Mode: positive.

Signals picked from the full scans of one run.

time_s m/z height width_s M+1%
742 572.440 4.4e1 25 -
742 113.966 5.2e1 26 -
743 512.420 3.2e1 4 -
743 151.951 3.8e1 3 -
744 445.315 2.8e1 3 -
744 401.296 2.8e1 5 -
745 151.956 3.6e1 4 -
745 154.991 3.4e1 10 -
746 141.958 4.2e1 3 -
746 141.986 3.1e1 5 -
746 113.017 2.9e1 16 -
746 165.986 2.9e1 6 -
747 366.321 4.6e1 17 -
747 223.993 2.9e1 19 -
748 484.388 6.5e1 13 -
748 279.162 4.5e1 10 -
748 113.017 3.0e1 8 -
749 379.305 3.1e1 12 -
749 128.952 2.9e1 20 -
750 186.969 5.9e1 9 -
750 158.004 8.1e1 79 -
750 410.346 4.4e1 6 -
751 498.396 3.4e1 3 -
752 556.447 4.3e1 14 30
752 498.403 3.8e1 8 -
753 223.989 4.1e1 7 -
753 103.507 3.2e1 37 -
753 600.472 3.5e1 15 -
753 468.383 3.2e1 10 -
754 335.286 3.5e1 5 -
755 205.088 4.5e1 17 -
755 141.964 4.5e1 6 -
756 184.987 7.4e1 26 -
756 182.970 6.9e1 9 -
756 112.516 2.9e1 5 -
758 113.964 5.4e1 9 -
758 101.072 4.6e1 22 -
759 141.986 3.3e1 9 -
759 644.502 2.9e1 2 -
760 468.398 4.8e1 3 -
760 410.354 4.3e1 9 -
762 165.989 3.0e1 12 -
762 140.998 3.2e1 20 -
763 182.969 6.5e1 3 -
763 454.383 3.3e1 5 -
764 184.986 6.9e1 8 -
764 279.162 6.5e1 9 -
764 424.364 3.8e1 8 -
765 113.966 4.7e1 31 -
765 140.999 3.4e1 4 -
765 572.448 3.1e1 7 -
765 484.393 6.3e1 4 -
765 276.052 2.8e1 5 -
766 512.416 6.0e1 34 -
766 484.385 5.7e1 21 -
766 279.158 5.6e1 5 -
766 556.443 5.0e1 29 -
766 151.952 3.7e1 30 -
767 454.372 4.1e1 4 -
767 394.350 3.8e1 3 -
767 139.991 7.4e1 6 -
767 151.954 3.5e1 6 -
767 335.280 3.3e1 10 -
768 498.407 3.7e1 4 -
768 366.326 2.9e1 6 -
768 115.966 3.8e1 21 -
769 410.356 4.5e1 9 -
769 468.395 4.4e1 5 -
770 182.962 5.3e1 5 -
770 454.379 3.6e1 8 -
771 600.470 3.2e1 5 -
773 410.350 4.0e1 4 -
773 366.320 3.6e1 7 -
774 143.962 4.8e1 13 -
774 165.986 3.8e1 10 -
774 313.910 3.0e1 4 -
774 394.345 2.9e1 6 -
775 141.962 7.0e1 9 -
775 223.988 5.2e1 10 -
775 468.388 4.9e1 8 33
777 512.410 3.9e1 5 -
777 410.356 5.1e1 9 32
778 396.344 5.0e1 4 -
778 572.442 3.5e1 14 -
778 614.493 3.0e1 6 -
779 153.953 3.8e1 22 -
780 366.321 3.4e1 3 -
780 394.350 3.4e1 10 -
781 408.360 3.3e1 6 -
781 335.278 3.6e1 7 -
781 644.495 3.0e1 4 -
782 528.417 5.8e1 20 -
783 484.382 5.1e1 7 -
783 454.369 4.3e1 4 -
783 115.966 3.8e1 27 -
783 130.010 3.8e1 32 -
784 151.954 4.0e1 5 -
784 149.025 5.2e1 30 -
785 424.362 4.5e1 3 -
785 498.405 3.5e1 5 -
785 186.982 5.6e1 7 -
785 600.469 3.0e1 11 -
785 394.343 2.8e1 7 -
786 454.383 3.9e1 7 -
786 103.507 3.2e1 114 -
786 186.977 5.3e1 8 -
786 223.991 4.9e1 4 -
786 468.382 3.7e1 12 -
787 408.366 3.1e1 10 -
787 440.367 5.3e1 5 -
787 512.406 5.0e1 9 -
787 156.995 2.9e1 8 -
789 408.359 3.4e1 10 -
790 366.328 3.5e1 8 -
791 570.463 4.3e1 23 -
791 614.481 3.8e1 19 -
792 394.348 3.3e1 4 -
792 422.376 3.2e1 2 -
792 572.436 2.9e1 7 -
793 410.362 6.0e1 12 -
793 440.358 4.6e1 5 -
794 186.980 6.6e1 9 -
794 140.999 4.4e1 11 -
794 335.284 3.5e1 7 -
795 182.966 8.2e1 5 -
795 614.492 3.7e1 3 -
795 498.403 3.2e1 6 -
796 223.989 5.3e1 7 -
796 184.986 9.2e1 4 -
796 141.961 4.5e1 8 -
797 141.957 4.1e1 10 -
797 424.371 4.4e1 4 -
797 658.516 3.9e1 8 -
797 572.446 3.8e1 13 -
798 151.954 4.2e1 7 -
799 158.966 4.7e1 3 -
799 113.016 4.4e1 43 -
799 149.958 6.5e1 5 -
800 182.965 9.3e1 10 -
800 396.347 5.8e1 14 -
801 454.377 3.7e1 10 -
802 101.072 4.2e1 42 -
802 394.338 3.7e1 10 -
802 498.402 3.6e1 13 -
802 143.963 5.6e1 28 -
802 158.005 4.9e1 13 -
803 158.964 5.3e1 5 -
803 184.988 1.1e2 62 -
803 468.386 4.2e1 3 -
803 113.969 3.1e1 3 -
804 141.961 5.1e1 4 -
804 614.478 4.2e1 2 -
804 570.455 3.7e1 5 -
805 149.955 6.9e1 126 -
805 113.966 4.4e1 49 -
805 572.438 3.5e1 10 -
805 658.511 3.4e1 5 -
806 528.420 4.8e1 5 -
806 151.955 3.7e1 7 -
806 436.396 3.4e1 8 38
806 410.369 7.2e1 5 -
807 140.997 5.1e1 34 -
807 143.962 6.4e1 23 -
807 440.363 5.1e1 25 -
807 408.367 4.0e1 10 -
808 141.989 4.6e1 9 -
808 422.382 4.5e1 16 -
808 335.282 3.2e1 8 -
808 410.358 6.2e1 4 -
808 153.956 3.5e1 12 -
808 556.443 3.4e1 9 -
809 141.960 5.1e1 5 -
809 154.971 4.7e1 15 -
809 329.157 4.1e1 5 -
810 401.286 2.8e1 15 -
811 182.968 9.1e1 4 -
811 438.388 3.8e1 9 -
811 434.279 2.8e1 7 -
812 425.217 3.5e1 6 -
813 528.414 5.1e1 6 -
813 438.381 3.7e1 6 -
813 434.374 3.6e1 4 -
813 512.407 3.4e1 5 -
814 223.988 5.9e1 6 -
815 141.984 5.5e1 8 -
815 572.455 3.5e1 5 -
815 411.364 2.8e1 4 -
816 154.973 4.3e1 5 -
817 484.389 6.4e1 16 -
817 658.519 5.4e1 19 -
817 790.587 6.9e1 5 -
817 102.509 5.5e1 178 -
817 151.955 3.9e1 6 -
817 454.379 3.8e1 8 -
817 747.568 3.2e1 4 -
817 142.991 3.1e1 8 -
818 182.965 1.0e2 15 -
818 223.992 6.3e1 24 -
818 329.160 6.1e1 9 -
818 458.166 3.1e1 5 -
819 141.964 5.8e1 7 -
819 425.217 5.7e1 4 -
819 834.623 5.0e1 16 -
819 140.999 4.6e1 4 -
819 513.458 2.9e1 5 -
819 130.011 2.9e1 8 -
819 403.234 1.0e2 17 37
819 153.952 3.5e1 6 -
819 556.438 3.4e1 5 -
819 458.174 3.0e1 4 -
820 639.285 4.2e1 19 -
820 747.579 3.2e1 2 -
820 412.398 3.0e1 6 -
820 600.472 2.9e1 3 -
820 158.004 4.1e1 22 -
821 484.385 6.7e1 5 -
821 878.649 3.7e1 8 -
821 542.437 3.0e1 5 -
821 186.979 6.2e1 6 -
821 639.292 4.7e1 4 -
821 462.403 3.0e1 6 -
821 156.997 3.0e1 10 -
821 145.958 2.9e1 12 -
822 703.541 3.6e1 5 56
823 448.389 3.0e1 10 -
823 512.408 4.4e1 4 -
825 482.406 6.3e1 20 -
825 528.409 5.2e1 7 -
825 659.525 3.1e1 11 -
825 398.377 2.8e1 10 -
826 452.402 3.7e1 5 -
826 243.888 3.1e1 4 -
826 223.990 6.4e1 9 -
827 410.361 6.9e1 37 -
827 422.376 4.8e1 18 -
827 512.419 3.7e1 2 -
828 440.359 6.2e1 20 -
828 747.582 4.1e1 4 -
828 394.352 3.9e1 10 -
828 149.955 7.3e1 53 -
829 424.378 8.0e1 23 -
829 878.654 3.8e1 10 47
829 462.413 2.8e1 6 -
829 791.595 3.8e1 18 -
829 835.626 3.1e1 6 -
830 672.533 2.9e1 3 -
830 615.484 3.6e1 2 -
831 186.982 7.0e1 11 -
831 572.448 4.5e1 8 -
831 335.285 3.3e1 3 -
831 600.480 3.1e1 5 -
832 438.392 7.9e1 10 -
832 165.989 4.7e1 61 -
832 572.452 4.3e1 4 -
832 464.427 2.8e1 7 -
832 790.596 7.6e1 18 -
832 528.420 5.5e1 11 -
832 659.515 4.7e1 10 -
832 556.444 4.1e1 13 -
832 412.388 2.9e1 5 -
833 834.622 6.1e1 22 -
833 450.416 4.5e1 6 -
833 141.959 3.7e1 5 -
833 140.997 6.1e1 26 -
834 448.392 3.7e1 9 -
834 241.886 3.0e1 17 -
834 484.390 7.3e1 16 -
834 747.567 4.1e1 6 -
834 379.311 2.9e1 3 -
835 615.496 4.6e1 5 -
835 243.888 3.8e1 9 -
835 145.956 3.3e1 4 -
835 141.985 6.0e1 17 -
835 154.969 4.4e1 10 -
835 153.956 4.1e1 33 -
835 158.001 3.0e1 7 -
836 380.339 2.9e1 4 -
836 223.992 6.7e1 5 -
836 380.331 3.1e1 7 -
837 512.415 5.6e1 16 -
837 527.432 3.1e1 8 -
837 408.360 4.3e1 6 -
837 600.471 2.8e1 7 -
838 702.541 1.0e2 21 41
838 438.397 9.7e1 14 -
838 482.409 7.9e1 10 -
838 790.594 7.1e1 21 -
838 366.327 3.7e1 3 -
838 760.583 2.8e1 13 -
838 396.337 3.6e1 4 -
839 436.397 5.0e1 16 -
839 450.405 4.3e1 5 -
839 746.569 9.9e1 33 -
839 394.349 4.3e1 6 -
839 540.454 4.2e1 5 -
839 335.278 3.6e1 13 -
840 284.914 3.7e1 6 -
840 424.381 7.1e1 24 -
840 571.471 4.4e1 17 -
840 672.534 3.8e1 9 -
840 542.431 3.5e1 8 -
840 791.607 2.8e1 3 -
841 454.386 5.3e1 11 -
841 408.366 4.7e1 4 -
841 496.424 4.5e1 8 -
841 145.955 3.4e1 8 -
841 474.400 2.9e1 5 -
842 186.980 7.6e1 18 -
842 615.503 5.2e1 5 -
842 158.001 3.2e1 18 -
842 436.390 5.4e1 18 -
842 243.888 4.3e1 15 -
842 485.391 3.2e1 5 -
842 483.413 3.0e1 6 -
842 465.403 3.0e1 6 -
843 702.546 1.1e2 5 -
843 144.984 3.2e1 22 -
843 438.390 8.7e1 8 46
843 443.336 3.3e1 13 -
843 412.387 3.0e1 3 -
844 450.410 5.1e1 8 -
844 747.584 3.5e1 4 -
844 426.401 3.1e1 5 -
844 482.403 8.4e1 5 -
844 466.417 3.2e1 4 -
845 572.452 5.3e1 12 -
845 340.360 3.7e1 21 -
845 448.390 3.6e1 12 -
845 628.512 3.6e1 11 -
845 616.478 3.5e1 8 -
845 628.497 3.2e1 8 -
846 702.537 1.0e2 4 -
846 151.953 4.5e1 26 -
846 154.975 3.8e1 9 -
846 572.444 5.1e1 11 -
846 659.519 4.9e1 19 -
846 703.558 3.7e1 4 -
847 141.984 6.5e1 6 -
847 452.412 6.8e1 10 -
847 377.331 3.0e1 5 -
847 485.386 2.9e1 4 -
847 791.596 2.8e1 5 -
848 438.401 8.9e1 4 -
848 443.341 3.2e1 4 -
848 100.013 3.1e1 43 -
848 142.991 3.0e1 10 -
848 440.361 5.4e1 6 -
848 496.421 5.1e1 9 -
848 408.367 4.5e1 3 -
848 396.348 4.2e1 5 -
848 335.279 3.5e1 6 -
848 174.960 3.1e1 12 -
849 527.443 4.8e1 11 -
849 468.391 4.6e1 9 -
849 426.413 3.3e1 3 -
849 571.468 5.0e1 19 -
849 584.480 4.1e1 17 38
849 672.539 3.1e1 9 -
849 460.395 2.9e1 6 -
849 174.964 2.9e1 8 -
850 556.439 3.8e1 10 -
850 760.575 2.8e1 3 -
850 440.379 7.0e1 7 -
851 746.575 6.8e1 5 -
851 422.374 3.9e1 4 -
851 440.366 6.5e1 4 -
851 436.396 4.0e1 8 -
852 453.410 4.8e1 10 -
852 542.435 3.5e1 9 34
852 145.959 3.5e1 10 -
852 556.449 4.1e1 4 -
852 421.356 3.8e1 10 -
852 284.911 3.7e1 8 -
852 439.409 3.0e1 3 -
852 401.288 2.8e1 10 -
853 498.405 4.4e1 26 -
853 485.392 3.4e1 6 -
853 379.313 3.2e1 3 -
853 438.392 1.0e2 30 -
853 746.563 8.6e1 5 -
853 356.391 4.9e1 9 -
853 102.129 3.9e1 47 -
853 153.954 3.2e1 7 -
854 452.407 1.0e2 10 -
854 615.490 5.1e1 4 -
854 450.407 4.7e1 10 -
854 396.341 3.6e1 6 -
855 408.363 6.4e1 11 -
855 462.408 3.8e1 19 -
855 443.340 3.7e1 8 -
855 490.438 3.3e1 5 -
855 335.284 3.2e1 3 -
855 661.233 1.1e2 10 44
855 482.408 9.7e1 16 -
855 702.543 9.3e1 33 -
855 451.411 2.8e1 5 -
856 484.391 8.7e1 28 -
856 426.401 3.7e1 9 -
856 379.307 3.3e1 4 -
856 448.388 3.2e1 5 -
